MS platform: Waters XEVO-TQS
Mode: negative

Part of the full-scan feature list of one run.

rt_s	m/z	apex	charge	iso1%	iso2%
165	147.244	2.0e6	-	-	-
165	253.005	1.9e6	-	-	-
165	479.299	1.8e6	-	-	-
167	150.893	5.8e6	-	-	-
167	312.350	4.4e6	-	-	-
167	284.438	4.4e6	-	-	-
167	312.670	3.6e6	-	-	-
167	326.241	3.4e6	-	-	-
167	312.542	3.2e6	-	-	-
167	365.099	2.9e6	-	-	-
167	146.539	2.6e6	-	-	-
167	201.214	2.5e6	-	-	-
170	201.150	3.9e6	-	-	-
170	449.661	3.3e6	-	-	-
170	299.098	2.6e6	-	-	-
170	303.836	1.9e6	-	-	-
170	311.774	1.8e6	-	-	-
170	298.650	1.6e6	-	-	-
172	123.555	1.3e7	-	-	-
172	179.126	9.8e6	-	-	-
172	450.366	8.0e6	-	-	-
172	140.521	7.8e6	-	-	-
172	256.526	2.4e6	-	-	-
172	451.070	2.3e6	-	-	-
172	299.226	1.9e6	-	-	-
172	478.979	1.6e6	-	-	-
175	123.619	1.3e7	-	-	-
175	212.929	1.1e7	-	-	-
175	151.021	7.7e6	-	-	-
175	217.347	6.3e6	-	-	-
175	201.022	3.4e6	-	-	-
175	151.341	3.4e6	-	-	-
175	451.134	2.9e6	-	-	-
175	216.258	2.6e6	-	-	-
175	336.804	2.0e6	-	-	-
175	314.334	1.7e6	-	-	-
178	179.254	8.3e6	-	-	-
178	125.476	7.3e6	-	-	-
178	179.318	6.7e6	-	-	-
178	179.382	5.6e6	-	-	-
178	213.249	3.7e6	-	-	-
178	200.573	3.0e6	-	-	-
178	207.360	2.6e6	-	-	-
178	337.124	1.7e6	-	-	-
178	381.103	1.5e6	-	-	-
180	212.545	1.1e7	-	-	-
180	179.190	1.1e7	-	-	-
180	178.934	9.3e6	-	-	-
180	213.057	8.4e6	-	-	-
180	150.701	5.2e6	-	-	-
180	312.094	4.3e6	-	-	-
180	298.778	2.7e6	-	-	-
180	298.458	2.4e6	-	-	-
180	180.023	1.7e6	-	-	-
180	337.060	1.6e6	-	-	-
183	178.614	7.1e6	-	-	-
183	151.085	5.7e6	-	-	-
183	150.573	5.0e6	-	-	-
183	147.115	4.6e6	-	-	-
183	146.731	4.6e6	-	-	-
183	146.795	4.1e6	-	-	-
183	146.923	4.0e6	-	-	-
183	146.987	3.9e6	-	-	-
183	200.958	3.7e6	-	-	-
183	146.859	3.7e6	-	-	-
183	298.970	3.3e6	-	-	-
183	298.842	3.1e6	-	-	-
183	299.034	3.1e6	-	-	-
183	303.259	2.2e6	-	-	-
183	314.526	2.1e6	-	-	-
183	312.030	1.8e6	-	-	-
186	214.722	1.4e7	-	-	-
186	212.993	1.1e7	-	-	-
186	178.806	1.1e7	-	-	-
186	146.667	5.2e6	-	-	-
186	146.603	3.9e6	-	-	-
186	141.417	3.3e6	-	-	-
186	284.566	2.8e6	-	-	-
186	303.387	2.8e6	-	-	-
186	140.393	2.7e6	-	-	-
186	303.579	2.7e6	-	-	-
186	225.669	2.5e6	-	-	-
186	146.475	2.5e6	-	-	-
186	303.644	2.4e6	-	-	-
186	303.516	2.4e6	-	-	-
186	217.475	2.3e6	-	-	-
186	200.509	2.2e6	-	-	-
186	216.194	2.0e6	-	-	-
186	135.015	2.0e6	-	-	-
186	156.911	1.8e6	-	-	-
188	212.481	8.4e6	-	-	-
188	213.185	6.2e6	-	-	-
188	178.550	5.0e6	-	-	-
188	126.244	4.5e6	-	-	-
188	214.210	3.5e6	-	-	-
188	298.906	3.2e6	-	-	-
188	298.714	2.9e6	-	-	-
188	303.708	2.5e6	-	-	-
188	156.783	1.9e6	-	-	-
188	201.342	1.5e6	-	-	-
188	223.044	1.5e6	-	-	-
191	212.673	1.2e7	-	-	-
191	217.283	1.1e7	-	-	-
191	215.106	1.1e7	-	-	-
191	214.338	9.6e6	-	-	-
191	212.353	9.0e6	-	-	-
191	212.417	8.7e6	-	-	-
191	216.386	8.1e6	-	-	-
191	215.170	6.3e6	-	-	-
191	200.765	3.4e6	-	-	-
191	203.198	3.1e6	-	-	-
191	200.894	2.9e6	-	-	-
191	450.942	2.9e6	-	-	-
194	214.530	1.4e7	-	-	-
194	216.450	1.4e7	-	-	-
194	214.978	1.4e7	-	-	-
194	212.737	1.3e7	-	-	-
194	215.042	1.2e7	-	-	-
194	140.457	6.8e6	-	-	-
194	214.274	5.9e6	-	-	-
194	147.179	4.0e6	-	-	-
194	217.411	3.9e6	-	-	-
194	303.772	3.4e6	-	-	-
194	303.836	2.6e6	-	-	-
194	303.451	2.5e6	-	-	-
194	303.900	2.5e6	-	-	-
194	301.339	1.4e6	-	-	-
196	127.845	7.3e6	-	-	-
196	128.101	7.0e6	-	-	-
196	217.923	6.0e6	-	-	-
196	127.909	5.5e6	-	-	-
196	61.771	4.9e6	-	-	-
196	127.717	4.4e6	-	-	-
196	128.165	4.4e6	-	-	-
196	217.859	4.4e6	-	-	-
196	62.155	4.3e6	-	-	-
196	217.731	3.8e6	-	-	-
196	294.553	3.3e6	-	-	-
196	217.987	3.0e6	-	-	-
196	294.873	2.4e6	-	-	-
196	305.692	2.4e6	-	-	-
196	303.323	2.1e6	-	-	-
199	339.429	4.4e6	-	-	-
199	296.922	4.1e6	-	-	-
199	61.515	3.6e6	-	-	-
199	296.666	3.5e6	-	-	-
199	134.887	3.0e6	-	-	-
199	479.427	2.5e6	-	-	-
199	339.557	2.3e6	-	-	-
199	134.567	2.3e6	-	-	-
201	283.478	1.4e7	-	-	-
201	282.646	1.1e7	-	-	-
201	310.685	8.2e6	-	-	-
201	450.109	7.8e6	-	-	-
201	450.237	6.7e6	-	-	-
201	478.467	6.5e6	-	-	-
201	449.789	5.7e6	-	-	-
201	284.182	4.4e6	-	-	-
201	256.142	4.1e6	-	-	-
201	255.886	4.0e6	-	-	-
201	478.595	3.6e6	-	-	-
201	478.979	3.4e6	-	-	-
201	256.398	3.4e6	-	-	-
201	477.763	3.4e6	-	-	-
201	61.579	3.3e6	-	-	-
201	451.326	3.2e6	-	-	-
201	451.006	2.7e6	-	-	-
201	451.390	2.2e6	-	-	-
204	282.710	1.4e7	-	-	-
204	255.502	1.3e7	-	-	-
204	283.542	1.2e7	-	-	-
204	116.704	1.2e7	-	-	-
204	254.670	1.1e7	-	-	-
204	449.917	1.0e7	-	-	-
204	450.302	8.5e6	-	-	-
204	116.448	8.1e6	-	-	-
204	450.173	7.2e6	-	-	-
204	325.473	6.4e6	-	-	-
204	449.853	6.1e6	-	-	-
204	254.606	6.0e6	-	-	-
204	478.531	5.9e6	-	-	-
204	283.670	5.8e6	-	-	-
204	339.301	5.5e6	-	-	-
204	116.384	5.5e6	-	-	-
204	478.211	5.5e6	-	-	-
204	478.083	5.3e6	-	-	-
204	284.246	4.8e6	-	-	-
204	284.374	4.8e6	-	-	-
204	477.955	4.6e6	-	-	-
204	296.858	4.5e6	-	-	-
204	296.794	4.3e6	-	-	-
204	478.659	4.2e6	-	-	-
204	477.891	4.1e6	-	-	-
204	256.462	4.0e6	-	-	-
204	61.963	3.9e6	-	-	-
204	256.334	3.8e6	-	-	-
204	296.602	3.0e6	-	-	-
204	479.235	2.8e6	-	-	-
204	297.370	2.7e6	-	-	-
204	116.320	2.6e6	-	-	-
204	479.107	2.4e6	-	-	-
204	134.631	2.4e6	-	-	-
204	478.787	2.4e6	-	-	-
204	451.134	2.2e6	-	-	-
207	117.025	1.3e7	-	-	-
207	116.833	1.3e7	-	-	-
207	116.769	1.3e7	-	-	-
207	325.217	1.0e7	-	-	-
207	311.070	9.3e6	-	-	-
207	310.813	9.2e6	-	-	-
207	325.281	8.3e6	-	-	-
207	178.678	8.3e6	-	-	-
207	449.981	7.4e6	-	-	-
207	311.454	6.7e6	-	-	-
207	478.275	6.0e6	-	-	-
207	478.403	5.4e6	-	-	-
207	283.862	4.8e6	-	-	-
207	284.118	4.8e6	-	-	-
207	338.725	4.8e6	-	-	-
207	338.789	4.7e6	-	-	-
207	477.827	4.5e6	-	-	-
207	449.725	4.3e6	-	-	-
207	449.661	2.9e6	-	-	-
207	254.542	2.5e6	-	-	-
207	479.171	2.3e6	-	-	-
207	326.049	2.2e6	-	-	-
207	297.434	2.0e6	-	-	-
207	325.921	1.9e6	-	-	-
209	116.897	1.4e7	-	-	-
209	117.089	1.4e7	-	-	-
209	116.576	1.1e7	-	-	-
209	116.640	1.1e7	-	-	-
209	339.365	7.3e6	-	-	-
209	339.173	7.2e6	-	-	-
209	478.339	5.7e6	-	-	-
209	338.981	5.3e6	-	-	-
209	339.493	5.2e6	-	-	-
209	478.019	5.1e6	-	-	-
209	284.054	4.8e6	-	-	-
209	478.147	4.6e6	-	-	-
209	255.822	4.1e6	-	-	-
209	61.707	3.8e6	-	-	-
209	61.899	3.8e6	-	-	-
209	256.014	3.8e6	-	-	-
209	312.222	3.7e6	-	-	-
209	151.277	3.6e6	-	-	-
209	312.158	3.5e6	-	-	-
209	297.050	3.3e6	-	-	-
209	311.966	3.0e6	-	-	-
209	311.582	2.8e6	-	-	-
209	325.665	2.4e6	-	-	-
209	479.043	2.3e6	-	-	-
209	256.526	2.2e6	-	-	-
209	314.462	1.7e6	-	-	-
212	116.961	1.2e7	-	-	-
212	165.170	1.2e7	-	-	-
212	164.658	1.2e7	-	-	-
212	164.722	1.2e7	-	-	-
212	165.106	1.1e7	-	-	-
212	120.994	8.6e6	-	-	-
212	310.749	8.1e6	-	-	-
212	121.058	7.8e6	-	-	-
212	121.122	7.7e6	-	-	-
212	120.866	7.6e6	-	-	-
212	121.186	6.7e6	-	-	-
212	164.465	6.7e6	-	-	-
212	256.206	6.4e6	-	-	-
212	120.930	6.2e6	-	-	-
212	255.694	5.6e6	-	-	-
212	120.610	5.3e6	-	-	-
212	120.674	5.1e6	-	-	-
212	312.414	5.1e6	-	-	-
212	121.250	5.0e6	-	-	-
212	338.853	5.0e6	-	-	-
212	120.738	4.7e6	-	-	-
212	164.401	4.6e6	-	-	-
212	165.362	4.5e6	-	-	-
212	338.661	4.5e6	-	-	-
212	312.286	3.5e6	-	-	-
212	312.734	3.3e6	-	-	-
212	312.606	3.3e6	-	-	-
212	165.426	3.2e6	-	-	-
212	296.730	3.2e6	-	-	-
212	312.862	2.9e6	-	-	-
212	312.926	2.9e6	-	-	-
212	326.113	2.8e6	-	-	-
212	312.030	2.6e6	-	-	-
212	314.718	2.5e6	-	-	-
212	326.241	2.4e6	-	-	-
212	296.538	2.4e6	-	-	-
212	120.546	2.2e6	-	-	-
212	325.729	2.2e6	-	-	-
212	326.305	2.1e6	-	-	-
212	311.774	2.0e6	-	-	-
212	225.285	2.0e6	-	-	-
212	179.959	1.9e6	-	-	-
215	164.786	1.3e7	-	-	-
215	164.978	1.3e7	-	-	-
215	165.234	1.0e7	-	-	-
215	310.877	9.8e6	-	-	-
215	164.593	9.6e6	-	-	-
215	164.529	8.7e6	-	-	-
215	165.298	7.7e6	-	-	-
215	310.621	7.4e6	-	-	-
215	120.802	4.7e6	-	-	-
215	312.798	4.1e6	-	-	-
215	312.990	3.2e6	-	-	-
215	121.314	2.8e6	-	-	-
215	313.182	1.9e6	-	-	-
215	339.749	1.8e6	-	-	-
215	339.941	1.4e6	-	-	-
217	116.512	9.5e6	-	-	-
217	450.045	8.8e6	-	-	-
217	310.557	5.8e6	-	-	-
217	62.091	4.2e6	-	-	-
217	325.985	2.9e6	-	-	-
217	450.878	2.8e6	-	-	-
217	477.699	2.6e6	-	-	-
217	310.429	2.4e6	-	-	-
217	94.744	1.9e6	-	-	-
217	478.915	1.9e6	-	-	-
220	61.835	5.3e6	-	-	-
220	283.990	4.8e6	-	-	-
220	283.734	4.7e6	-	-	-
220	282.582	4.6e6	-	-	-
220	283.926	4.5e6	-	-	-
220	62.219	3.1e6	-	-	-
220	314.782	2.5e6	-	-	-
220	314.526	2.3e6	-	-	-
220	451.518	2.1e6	-	-	-
220	115.360	1.9e6	-	-	-
222	147.051	4.2e6	-	-	-
222	146.539	2.6e6	-	-	-
222	221.508	2.3e6	-	-	-
222	340.005	1.8e6	-	-	-
225	117.153	1.1e7	-	-	-
225	117.345	1.6e6	-	-	-
225	365.355	1.3e6	-	-	-
228	117.281	4.4e6	-	-	-
228	364.715	1.4e6	-	-	-
230	114.400	1.2e7	-	-	-
230	305.116	2.7e6	-	-	-
230	326.177	2.1e6	-	-	-
230	225.797	2.0e6	-	-	-
233	208.128	3.4e6	-	-	-
236	115.232	1.4e7	-	-	-
236	141.994	1.5e6	-	-	-
238	123.747	1.2e7	-	-	-
238	212.353	7.3e6	-	-	-
238	207.808	5.9e6	-	-	-
238	216.258	2.8e6	-	-	-
238	128.101	2.8e6	-	-	-
238	292.697	2.2e6	-	-	-
238	127.717	2.2e6	-	-	-
238	292.633	1.8e6	-	-	-
241	215.042	1.1e7	-	-	-
241	203.198	3.6e6	-	-	-
241	210.625	3.5e6	-	-	-
241	201.150	3.5e6	-	-	-
241	299.034	3.3e6	-	-	-
241	303.708	3.2e6	-	-	-
241	201.086	3.2e6	-	-	-
241	298.586	3.0e6	-	-	-
241	125.284	2.7e6	-	-	-
241	304.924	2.5e6	-	-	-
241	299.162	2.5e6	-	-	-
241	311.582	1.9e6	-	-	-
241	301.659	1.9e6	-	-	-
244	200.829	5.1e6	-	-	-
244	200.958	4.5e6	-	-	-
244	299.098	4.0e6	-	-	-
244	207.424	3.8e6	-	-	-
244	298.970	3.6e6	-	-	-
244	299.290	3.4e6	-	-	-
244	298.522	2.3e6	-	-	-
244	293.017	1.8e6	-	-	-
246	450.686	1.2e7	-	-	-
246	450.622	1.0e7	-	-	-
246	450.558	9.8e6	-	-	-
246	450.430	9.6e6	-	-	-
246	450.494	8.3e6	-	-	-
246	451.070	7.6e6	-	-	-
246	450.750	7.6e6	-	-	-
246	451.198	7.5e6	-	-	-
246	336.868	6.2e6	-	-	-
246	337.124	4.4e6	-	-	-
246	451.262	4.0e6	-	-	-
246	337.252	1.6e6	-	-	-
249	200.637	2.7e6	-	-	-
251	217.347	9.2e6	-	-	-
251	115.296	7.6e6	-	-	-
251	200.894	5.4e6	-	-	-
251	211.329	3.3e6	-	-	-
251	201.278	3.3e6	-	-	-
251	123.299	2.7e6	-	-	-
251	174.709	2.1e6	-	-	-
251	201.342	1.5e6	-	-	-
254	205.567	1.4e7	-	-	-
254	216.450	1.3e7	-	-	-
254	203.326	1.0e7	-	-	-
